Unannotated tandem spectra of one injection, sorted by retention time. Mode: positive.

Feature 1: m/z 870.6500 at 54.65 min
(184.0979, 191)
(629.6724, 202)
(685.6866, 999)
(729.7451, 651)
(788.7277, 145)
(810.6656, 198)
(811.6771, 468)
(812.7180, 519)
(814.5144, 164)
(852.5996, 506)

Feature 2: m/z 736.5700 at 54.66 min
(124.9994, 27)
(184.0725, 999)
(185.0762, 257)
(186.0769, 108)

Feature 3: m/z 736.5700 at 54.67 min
(184.0354, 999)
(185.0140, 286)
(186.0345, 126)

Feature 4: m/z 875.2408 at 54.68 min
(183.9974, 305)
(292.0857, 641)
(618.4449, 266)
(689.6204, 216)
(691.5659, 200)
(814.5255, 592)
(815.6161, 999)
(816.6710, 333)
(856.6859, 919)
(857.7177, 871)

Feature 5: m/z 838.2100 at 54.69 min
(184.0099, 999)
(184.9978, 165)
(357.0471, 106)
(373.0519, 207)
(431.0972, 147)
(447.1042, 192)
(449.1743, 130)
(652.5891, 250)
(653.5592, 408)
(756.6085, 127)

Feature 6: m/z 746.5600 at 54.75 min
(184.0450, 162)
(577.5884, 63)
(603.6431, 86)
(604.7224, 150)
(605.6129, 999)
(703.5349, 81)

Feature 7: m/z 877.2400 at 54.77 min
(300.0536, 612)
(478.2965, 999)
(504.3692, 850)
(505.4632, 386)
(560.3743, 300)
(760.7163, 334)
(816.9130, 629)
(817.8630, 473)
(858.6475, 390)
(859.7643, 978)

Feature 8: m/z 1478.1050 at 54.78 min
(718.6077, 452)
(719.5663, 57)
(734.6642, 391)
(744.6221, 999)
(748.1472, 53)
(758.7917, 54)
(760.6284, 363)
(761.7836, 72)
(774.5657, 62)
(1419.1985, 98)

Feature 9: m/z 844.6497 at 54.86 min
(183.9594, 197)
(588.4238, 47)
(659.6232, 999)
(703.6484, 547)
(784.7103, 59)
(785.5729, 210)
(786.7124, 75)
(801.6455, 39)
(826.6820, 268)
(827.7115, 38)

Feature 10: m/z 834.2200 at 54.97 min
(184.0587, 140)
(341.0381, 94)
(355.0982, 190)
(371.1115, 262)
(429.1132, 220)
(445.1372, 239)
(650.5969, 162)
(773.6528, 83)
(774.5973, 999)
(775.5906, 294)

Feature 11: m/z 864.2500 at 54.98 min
(183.9995, 510)
(185.1059, 127)
(283.2923, 179)
(355.1611, 150)
(371.2620, 161)
(445.2235, 132)
(679.6926, 134)
(782.6460, 999)
(804.6309, 170)
(805.5950, 246)

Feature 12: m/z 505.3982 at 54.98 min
(95.0853, 680)
(109.1012, 669)
(173.7878, 491)
(301.0566, 515)
(447.2824, 999)
(447.7474, 554)
(455.6674, 511)
(501.1484, 571)

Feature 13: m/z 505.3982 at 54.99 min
(281.2055, 196)
(282.2957, 102)
(283.1549, 116)
(417.1226, 87)
(445.4945, 154)
(446.4898, 113)
(447.4250, 341)
(460.3050, 402)
(487.4242, 999)
(488.3106, 269)

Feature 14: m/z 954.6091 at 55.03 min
(370.2056, 307)
(630.7594, 514)
(686.4357, 279)
(808.7014, 999)
(826.6555, 528)
(877.5631, 353)
(894.8031, 548)
(918.9242, 267)
(935.9054, 303)
(936.7179, 847)

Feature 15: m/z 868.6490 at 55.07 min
(184.0679, 91)
(584.3372, 65)
(669.5417, 65)
(683.6511, 741)
(685.5173, 86)
(783.7216, 318)
(808.5454, 253)
(809.6273, 392)
(810.6113, 999)
(850.6610, 539)

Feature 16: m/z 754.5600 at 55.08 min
(364.2778, 783)
(365.2559, 999)
(366.2570, 509)
(389.3299, 240)
(390.3185, 497)
(391.3049, 404)
(613.6184, 331)
(694.6680, 71)
(695.5320, 435)
(736.6161, 372)

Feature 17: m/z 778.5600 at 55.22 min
(385.2501, 171)
(386.2787, 338)
(387.2819, 224)
(389.3048, 158)
(390.2806, 331)
(392.3036, 709)
(393.2924, 999)
(394.2737, 508)
(637.6002, 195)
(760.6116, 479)

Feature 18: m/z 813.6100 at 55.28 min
(124.9993, 35)
(184.0725, 999)
(185.0762, 187)
(186.0769, 101)

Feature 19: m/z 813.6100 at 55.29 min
(184.0402, 999)
(184.9960, 243)
(186.0189, 86)
(753.5613, 23)

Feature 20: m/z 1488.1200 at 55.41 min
(603.7219, 754)
(706.7032, 339)
(720.7811, 465)
(748.7484, 389)
(754.7029, 999)
(756.6628, 666)
(782.8867, 478)
(885.6774, 358)
(910.6632, 554)
(911.7042, 332)

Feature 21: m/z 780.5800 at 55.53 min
(95.0857, 37)
(104.1066, 98)
(146.9812, 255)
(184.0725, 999)
(389.3035, 116)
(390.3073, 169)
(391.3110, 118)
(575.5013, 102)
(597.4818, 204)
(721.4645, 34)

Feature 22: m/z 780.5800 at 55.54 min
(389.3311, 184)
(390.3174, 872)
(391.2829, 999)
(392.2779, 447)
(393.2917, 57)
(394.3015, 61)
(639.6217, 66)
(721.5474, 210)
(761.6678, 71)
(762.6096, 306)

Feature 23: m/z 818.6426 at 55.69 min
(184.0047, 999)
(633.6427, 386)
(676.6340, 176)
(677.5969, 275)
(758.5985, 260)
(759.6157, 313)
(760.6460, 195)
(774.5842, 209)
(775.5845, 174)
(800.6752, 185)

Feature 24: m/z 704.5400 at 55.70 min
(184.0725, 999)
(185.0762, 83)
(313.2726, 91)
(314.2762, 151)
(339.2885, 508)
(340.2919, 856)
(341.2944, 561)
(364.2599, 95)
(365.2636, 139)
(366.2656, 84)

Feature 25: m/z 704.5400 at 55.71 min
(184.0296, 132)
(339.2990, 166)
(340.2971, 302)
(341.3236, 217)
(364.2765, 672)
(365.2751, 999)
(366.2556, 608)
(391.2820, 211)
(392.2636, 144)
(686.5955, 420)

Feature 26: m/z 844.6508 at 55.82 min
(184.0702, 233)
(659.6295, 999)
(682.6730, 116)
(703.6221, 229)
(784.5660, 99)
(785.6016, 150)
(786.7676, 257)
(801.5913, 52)
(825.9968, 46)
(826.7332, 293)

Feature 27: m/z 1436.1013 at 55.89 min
(676.7101, 82)
(717.8895, 204)
(718.6996, 999)
(730.5032, 140)
(732.6799, 252)
(760.9578, 86)
(1221.2297, 105)
(1375.8400, 116)
(1385.1619, 111)
(1418.0947, 99)

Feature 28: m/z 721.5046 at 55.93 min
(184.0432, 999)
(185.0783, 332)
(186.2015, 130)
(481.0804, 39)
(552.5739, 80)
(579.7452, 81)
(580.6901, 215)
(597.6914, 68)
(703.1261, 40)
(703.8187, 43)

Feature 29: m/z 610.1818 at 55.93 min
(149.0445, 171)
(221.0838, 283)
(239.0944, 146)
(281.0505, 152)
(285.0089, 318)
(299.0610, 210)
(355.0690, 999)
(400.9840, 125)
(415.0357, 106)
(418.9945, 77)

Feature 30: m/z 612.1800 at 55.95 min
(149.0443, 150)
(221.0834, 232)
(281.0501, 105)
(285.0087, 110)
(299.0605, 123)
(301.0578, 102)
(355.0687, 639)
(356.0694, 386)
(357.0664, 999)
(417.0339, 125)

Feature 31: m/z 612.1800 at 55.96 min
(221.0800, 55)
(281.0393, 38)
(283.0670, 47)
(355.0891, 599)
(356.0967, 412)
(357.0740, 999)
(371.1075, 35)
(373.1032, 65)
(579.1594, 98)
(595.0679, 61)

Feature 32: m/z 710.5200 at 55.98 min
(292.2987, 83)
(439.2015, 61)
(440.2053, 185)
(441.2081, 144)
(495.2642, 185)
(496.2674, 849)
(497.2704, 999)
(552.3300, 346)
(553.3331, 618)
(609.3948, 180)

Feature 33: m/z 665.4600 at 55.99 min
(439.1998, 37)
(440.2055, 102)
(441.2070, 113)
(495.2637, 132)
(496.2672, 782)
(497.2702, 999)
(552.3293, 335)
(553.3329, 866)
(608.3923, 41)
(609.3947, 240)

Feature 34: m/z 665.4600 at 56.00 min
(552.4498, 71)
(553.4321, 152)
(607.7509, 29)
(608.5823, 296)
(609.4560, 999)
(610.1661, 54)

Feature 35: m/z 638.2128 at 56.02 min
(305.3221, 229)
(309.2564, 190)
(355.1013, 284)
(429.0633, 204)
(519.1115, 534)
(581.3280, 999)
(582.3002, 445)
(619.7117, 278)
(620.5685, 349)
(621.3344, 375)

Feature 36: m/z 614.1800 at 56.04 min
(149.0442, 591)
(221.0835, 411)
(223.0799, 479)
(285.0085, 444)
(286.0089, 358)
(287.0055, 970)
(301.0577, 418)
(357.0662, 999)
(358.0670, 368)
(359.0640, 568)

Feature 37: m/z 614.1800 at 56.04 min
(223.0434, 51)
(283.0290, 49)
(355.0778, 177)
(356.0874, 262)
(357.0587, 999)
(358.0483, 511)
(359.0668, 661)
(373.1123, 59)
(581.2516, 100)
(597.1353, 63)

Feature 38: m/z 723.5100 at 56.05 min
(577.5828, 46)
(599.5468, 999)
(625.6016, 117)
(663.9186, 92)
(664.6287, 397)
(665.6671, 33)
(678.7775, 66)
(704.8008, 32)
(705.6558, 125)
(706.7144, 74)

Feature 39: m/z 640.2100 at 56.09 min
(283.3505, 620)
(289.2719, 464)
(311.2730, 779)
(357.1362, 876)
(521.1949, 514)
(583.3469, 678)
(595.7408, 999)
(621.6834, 707)
(622.6650, 739)
(623.4741, 387)

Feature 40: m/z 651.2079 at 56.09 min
(184.0649, 244)
(197.0753, 166)
(341.2749, 648)
(377.3609, 256)
(594.4482, 151)
(595.4526, 270)
(605.7371, 187)
(606.6110, 195)
(632.8444, 414)
(633.6984, 999)

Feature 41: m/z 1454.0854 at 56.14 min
(184.0725, 999)
(185.0760, 137)
(261.2723, 71)
(285.9283, 60)
(495.2455, 70)
(615.8980, 64)
(666.5177, 63)
(1128.8513, 60)
(1297.3667, 269)
(1298.7950, 63)

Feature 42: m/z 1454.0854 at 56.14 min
(718.8148, 251)
(719.6836, 668)
(720.7238, 727)
(721.6552, 280)
(734.6798, 386)
(735.6637, 999)
(736.6376, 741)
(737.7422, 285)
(748.5939, 88)
(749.5637, 146)

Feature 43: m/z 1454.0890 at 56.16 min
(718.6393, 545)
(719.6115, 923)
(720.6838, 549)
(733.6677, 208)
(734.5968, 594)
(735.6124, 999)
(736.5938, 630)
(749.7549, 226)
(917.8912, 131)
(1395.1652, 233)

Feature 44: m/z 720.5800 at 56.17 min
(184.0297, 999)
(185.0359, 263)
(186.0197, 161)
(479.4506, 63)
(480.4933, 67)
(481.4433, 29)
(551.6342, 54)
(579.6671, 156)
(702.4672, 26)

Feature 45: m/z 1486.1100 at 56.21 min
(718.6672, 475)
(734.8787, 508)
(735.7926, 488)
(749.5341, 409)
(751.7953, 470)
(752.6393, 501)
(764.6519, 378)
(768.7788, 999)
(1426.3488, 328)
(1427.2491, 678)

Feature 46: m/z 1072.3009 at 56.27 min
(267.0302, 68)
(280.9593, 128)
(355.0349, 314)
(356.0924, 203)
(429.0592, 195)
(430.0349, 99)
(445.1644, 70)
(503.0944, 122)
(504.1024, 112)
(1038.1603, 999)

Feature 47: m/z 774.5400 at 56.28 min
(184.0713, 214)
(237.0880, 25)
(390.3062, 35)
(414.3383, 68)
(481.2905, 33)
(633.6272, 160)
(651.6237, 84)
(731.5652, 999)
(732.6204, 21)

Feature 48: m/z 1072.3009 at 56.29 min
(266.9788, 57)
(281.0650, 193)
(341.0869, 90)
(355.0565, 507)
(371.1180, 116)
(429.1121, 327)
(445.2195, 92)
(503.1722, 224)
(577.1555, 75)
(1037.1802, 999)

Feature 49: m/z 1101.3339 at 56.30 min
(281.1612, 360)
(355.0941, 999)
(356.0820, 657)
(357.0114, 474)
(371.0403, 337)
(429.0843, 545)
(431.1876, 340)
(503.1143, 424)
(505.1382, 358)
(1039.1471, 733)

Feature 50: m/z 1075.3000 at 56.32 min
(269.0354, 111)
(281.2290, 183)
(282.0728, 92)
(355.0195, 86)
(356.3209, 159)
(357.1995, 138)
(371.9848, 84)
(431.2134, 215)
(1039.3270, 232)
(1040.3235, 999)

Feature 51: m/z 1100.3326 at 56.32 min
(341.0795, 198)
(355.0692, 999)
(356.0815, 522)
(371.1777, 298)
(429.1397, 372)
(430.1383, 264)
(445.2613, 167)
(503.1549, 203)
(504.2118, 245)
(1038.2318, 449)

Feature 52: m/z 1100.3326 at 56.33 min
(267.1167, 104)
(281.0721, 349)
(341.0291, 260)
(355.0822, 999)
(371.1152, 280)
(429.1321, 724)
(445.2500, 361)
(503.2136, 432)
(577.2629, 95)
(1037.1343, 512)

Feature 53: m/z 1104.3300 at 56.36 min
(355.0140, 683)
(356.0550, 503)
(357.0593, 999)
(371.1628, 358)
(429.0909, 339)
(430.1884, 443)
(431.2172, 876)
(432.2602, 393)
(505.2187, 387)
(1041.3419, 896)

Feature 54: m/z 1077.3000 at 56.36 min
(355.0976, 123)
(356.1404, 117)
(357.0785, 161)
(358.1244, 82)
(431.0763, 115)
(432.1385, 88)
(504.1139, 80)
(506.1606, 98)
(1041.4093, 256)
(1042.2777, 999)

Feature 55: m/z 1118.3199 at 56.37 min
(265.2963, 866)
(366.4362, 382)
(757.6895, 999)
(828.0820, 467)
(872.2628, 549)
(909.6428, 571)
(957.2126, 589)
(1041.1285, 381)
(1055.1973, 401)
(1102.4470, 911)

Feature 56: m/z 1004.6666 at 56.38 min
(219.0934, 271)
(384.1317, 148)
(550.3642, 358)
(568.4105, 199)
(602.3746, 110)
(786.5060, 481)
(834.6639, 188)
(892.5797, 131)
(948.6226, 999)
(986.7770, 147)

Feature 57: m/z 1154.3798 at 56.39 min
(546.4229, 362)
(588.6394, 999)
(645.4891, 296)
(718.6997, 315)
(874.7771, 270)
(1066.0496, 383)
(1093.8784, 475)
(1103.4688, 361)
(1135.9913, 465)
(1136.9375, 727)

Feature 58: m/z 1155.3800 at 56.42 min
(445.3439, 875)
(551.2977, 572)
(590.6235, 627)
(693.5204, 701)
(827.7313, 684)
(925.3973, 931)
(965.6531, 718)
(1044.2163, 801)
(1082.4745, 612)
(1138.0681, 999)

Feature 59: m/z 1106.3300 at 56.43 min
(355.2212, 378)
(356.0642, 999)
(357.1947, 793)
(358.0574, 550)
(430.1742, 439)
(431.2291, 430)
(432.1992, 479)
(506.2159, 541)
(508.1487, 522)
(1043.1897, 816)

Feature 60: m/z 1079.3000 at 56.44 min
(1078.3929, 889)
(1079.3173, 999)

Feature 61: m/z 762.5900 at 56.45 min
(184.0239, 999)
(185.0076, 227)
(185.9765, 84)
(663.5210, 136)
(719.6469, 24)

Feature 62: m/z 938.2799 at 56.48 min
(341.0341, 210)
(355.1066, 451)
(371.2709, 134)
(429.1585, 999)
(445.1800, 273)
(503.1884, 206)
(519.2408, 124)
(889.1385, 841)
(903.3883, 652)
(920.8304, 132)

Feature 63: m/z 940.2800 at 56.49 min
(355.1478, 567)
(356.1133, 281)
(357.0848, 316)
(371.1060, 303)
(429.1033, 374)
(429.8846, 304)
(431.1230, 814)
(891.3445, 999)
(905.2631, 696)
(917.8962, 599)

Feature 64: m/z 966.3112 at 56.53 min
(281.0804, 121)
(340.9969, 175)
(355.0193, 756)
(371.1735, 136)
(429.0924, 999)
(445.1665, 223)
(503.1648, 152)
(519.3202, 121)
(889.3105, 151)
(903.3424, 216)

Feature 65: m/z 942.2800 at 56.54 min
(283.0083, 222)
(431.1643, 508)
(448.1134, 235)
(651.2847, 248)
(883.8773, 271)
(892.9609, 999)
(897.2701, 488)
(899.5472, 279)
(907.1422, 770)
(926.2319, 309)

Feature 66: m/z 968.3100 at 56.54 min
(355.0446, 486)
(357.1404, 210)
(371.1410, 146)
(373.2170, 376)
(429.1470, 999)
(430.1529, 501)
(431.0502, 326)
(445.0754, 219)
(891.3192, 457)
(905.2894, 241)

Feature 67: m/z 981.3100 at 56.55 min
(282.1220, 824)
(411.4686, 356)
(698.1862, 504)
(800.6860, 384)
(816.2820, 303)
(907.6965, 365)
(909.9568, 360)
(918.9685, 357)
(949.0474, 503)
(963.7720, 999)

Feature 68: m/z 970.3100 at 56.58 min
(283.1649, 409)
(355.0510, 428)
(357.1018, 867)
(371.1908, 348)
(429.1758, 495)
(431.1279, 999)
(432.2946, 364)
(447.1247, 364)
(893.2234, 906)
(952.6801, 844)

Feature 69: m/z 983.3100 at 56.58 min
(286.1834, 355)
(356.0497, 376)
(397.2703, 516)
(503.2384, 363)
(611.5391, 467)
(670.8614, 390)
(777.8879, 568)
(820.7341, 476)
(924.4849, 357)
(965.9075, 999)

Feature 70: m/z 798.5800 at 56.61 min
(120.9658, 31)
(164.0077, 74)
(184.0725, 999)
(185.0762, 183)
(186.0769, 60)
(487.2195, 32)
(657.5037, 90)
(657.5921, 64)
(755.4960, 194)

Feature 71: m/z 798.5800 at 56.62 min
(183.9750, 280)
(184.9858, 52)
(655.6232, 74)
(656.6334, 176)
(657.5896, 999)
(658.2799, 41)
(675.5770, 35)
(738.5819, 86)
(739.5380, 72)
(755.5475, 389)

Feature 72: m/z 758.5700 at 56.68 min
(184.0529, 999)
(294.3201, 55)
(503.1494, 39)
(574.5441, 69)
(575.5165, 42)
(617.6149, 358)
(660.6326, 42)
(697.5544, 62)
(698.5729, 588)
(699.5463, 416)

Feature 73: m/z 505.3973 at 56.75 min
(281.0577, 337)
(282.0843, 151)
(283.1034, 321)
(447.3730, 123)
(460.3108, 306)
(469.5376, 152)
(486.4738, 162)
(487.4510, 999)
(488.2921, 249)
(489.2304, 122)

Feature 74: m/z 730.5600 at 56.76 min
(364.2432, 82)
(365.2583, 130)
(366.2496, 96)
(390.2684, 142)
(391.2651, 245)
(392.2655, 259)
(393.2684, 195)
(394.2885, 125)
(589.5601, 999)
(712.5800, 188)

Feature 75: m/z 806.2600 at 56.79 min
(163.0599, 36)
(184.0725, 173)
(237.0785, 999)
(238.0790, 264)
(239.0749, 273)
(311.0972, 67)
(312.0973, 23)
(313.0947, 29)

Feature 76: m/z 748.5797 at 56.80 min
(184.0249, 999)
(184.8654, 33)
(364.2545, 159)
(385.2701, 60)
(607.5825, 125)
(730.5985, 27)

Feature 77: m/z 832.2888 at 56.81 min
(146.9813, 506)
(184.0726, 909)
(237.0784, 143)
(299.0614, 48)
(341.3028, 89)
(355.0700, 69)
(627.5315, 169)
(649.5132, 999)
(773.5036, 140)
(830.6522, 60)

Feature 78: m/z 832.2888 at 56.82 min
(184.0219, 33)
(355.0167, 53)
(647.5179, 70)
(649.4736, 170)
(755.2107, 126)
(772.6215, 120)
(773.5363, 999)
(774.7102, 26)
(813.7135, 29)
(814.6456, 40)

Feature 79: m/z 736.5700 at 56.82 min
(124.9994, 69)
(184.0726, 999)
(185.0763, 248)
(186.0770, 110)

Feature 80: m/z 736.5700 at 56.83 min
(184.0099, 999)
(184.9962, 274)
(186.0034, 102)
(294.3321, 21)

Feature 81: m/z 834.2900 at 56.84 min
(184.0026, 58)
(649.5774, 42)
(651.5857, 185)
(774.8087, 174)
(775.5874, 999)
(776.5314, 31)
(791.5337, 24)

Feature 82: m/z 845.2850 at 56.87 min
(184.1118, 110)
(660.6829, 76)
(703.7087, 85)
(704.7057, 95)
(785.6685, 999)
(786.5809, 608)
(801.6783, 121)
(802.6796, 98)
(826.7028, 70)
(827.6067, 106)

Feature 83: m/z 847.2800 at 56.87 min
(183.9662, 228)
(662.6752, 55)
(663.6125, 53)
(705.6868, 185)
(706.6270, 999)
(786.9141, 56)
(787.5601, 642)
(788.6121, 330)
(829.0693, 73)
(829.8168, 99)

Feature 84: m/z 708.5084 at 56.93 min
(184.0725, 102)
(185.0759, 23)
(439.2024, 34)
(495.2642, 578)
(551.3265, 999)
(607.3891, 643)
(663.4510, 157)

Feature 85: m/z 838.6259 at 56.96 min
(184.0129, 999)
(185.0337, 44)
(652.6142, 32)
(653.6015, 626)
(756.6700, 66)
(777.7864, 22)
(778.6598, 117)
(779.6332, 59)
(780.6666, 29)
(791.6172, 52)

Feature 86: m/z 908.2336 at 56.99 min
(149.0442, 121)
(223.0625, 193)
(225.0419, 134)
(281.0500, 270)
(285.0085, 442)
(299.0605, 375)
(341.0163, 238)
(355.0685, 999)
(359.0272, 411)
(429.0872, 104)

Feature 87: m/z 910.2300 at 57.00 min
(223.0635, 230)
(281.0501, 285)
(285.0082, 443)
(299.0605, 309)
(341.0164, 262)
(355.0685, 999)
(356.0695, 381)
(357.0660, 537)
(359.0266, 333)
(361.0245, 212)

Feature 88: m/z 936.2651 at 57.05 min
(281.1173, 345)
(311.3772, 479)
(341.0390, 360)
(342.1447, 353)
(355.1205, 671)
(430.2038, 385)
(445.1578, 742)
(877.4773, 999)
(918.7533, 575)
(919.8651, 403)

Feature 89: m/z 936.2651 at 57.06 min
(355.1184, 999)
(371.2062, 855)
(429.1852, 643)
(445.1465, 798)
(503.1061, 350)
(753.6298, 282)
(796.6998, 329)
(877.5101, 643)
(917.7288, 345)
(918.8306, 276)

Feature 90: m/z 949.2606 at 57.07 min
(693.4730, 543)
(751.6909, 422)
(829.5433, 647)
(847.8608, 398)
(867.8311, 571)
(889.4073, 746)
(891.4214, 546)
(895.6996, 428)
(931.0408, 524)
(931.7767, 999)

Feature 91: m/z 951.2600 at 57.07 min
(221.0708, 457)
(534.3142, 528)
(648.4938, 412)
(711.3579, 488)
(737.5950, 417)
(752.0258, 999)
(799.0358, 451)
(874.7407, 440)
(890.9639, 673)
(918.8746, 690)

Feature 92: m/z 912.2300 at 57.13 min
(280.9882, 451)
(282.9583, 440)
(342.9538, 486)
(357.0752, 458)
(371.0524, 477)
(373.0763, 822)
(431.0889, 523)
(445.1642, 419)
(447.0940, 999)
(448.0854, 593)

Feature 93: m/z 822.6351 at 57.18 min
(184.0267, 871)
(184.8750, 52)
(639.6278, 22)
(680.8014, 35)
(681.6776, 999)
(740.6462, 47)
(762.6237, 38)
(763.6274, 116)
(822.6246, 102)

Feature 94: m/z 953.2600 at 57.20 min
(357.2310, 173)
(592.4385, 196)
(834.5431, 299)
(889.8618, 158)
(893.5961, 174)
(895.8713, 384)
(909.9785, 431)
(921.6233, 164)
(934.8195, 891)
(935.9000, 999)

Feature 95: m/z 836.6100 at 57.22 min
(183.9786, 396)
(651.5665, 999)
(652.5509, 149)
(653.5510, 56)
(749.5699, 23)
(775.6907, 83)
(776.5769, 906)
(777.5470, 355)
(778.5321, 37)

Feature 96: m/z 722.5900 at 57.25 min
(124.9993, 26)
(146.9813, 22)
(184.0726, 999)
(185.0763, 248)
(186.0770, 118)
(598.5516, 110)

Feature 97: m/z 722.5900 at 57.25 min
(184.0221, 999)
(184.9896, 341)
(186.0065, 142)
(581.6215, 42)
(598.6044, 760)
(677.5580, 21)
(705.6820, 20)

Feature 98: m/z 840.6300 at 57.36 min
(184.0009, 469)
(184.9493, 105)
(185.9586, 40)
(655.5773, 999)
(656.3500, 30)
(780.6350, 29)
(781.5770, 52)
(782.6135, 39)
(822.8315, 28)

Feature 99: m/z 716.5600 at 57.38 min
(339.2662, 286)
(350.1890, 28)
(353.2778, 117)
(364.2427, 381)
(378.2114, 999)
(379.0140, 54)
(392.2810, 34)
(404.2933, 23)
(575.5101, 118)
(698.5605, 229)

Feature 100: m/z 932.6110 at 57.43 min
(627.5645, 999)
(837.6295, 107)
(852.0063, 112)
(869.7267, 120)
(872.7731, 293)
(887.8169, 178)
(888.8126, 119)
(896.8373, 153)
(900.4003, 117)
(914.8335, 637)

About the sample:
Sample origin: Mus musculus
Mass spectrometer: LTQ Orbitrap Velos
Preparation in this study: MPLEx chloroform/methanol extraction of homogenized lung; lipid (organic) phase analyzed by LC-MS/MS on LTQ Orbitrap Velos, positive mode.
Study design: Mouse lungs were collected after infection with wild-type H7N9 influenza virus, mutant H7N9 viruses or mock inoculum. Lipidomics was measured at 1, 2, 4 and 7 days post infection to follow the host lipid response over time.
Method: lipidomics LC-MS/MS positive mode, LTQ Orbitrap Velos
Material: lung
Time: 2 days
Data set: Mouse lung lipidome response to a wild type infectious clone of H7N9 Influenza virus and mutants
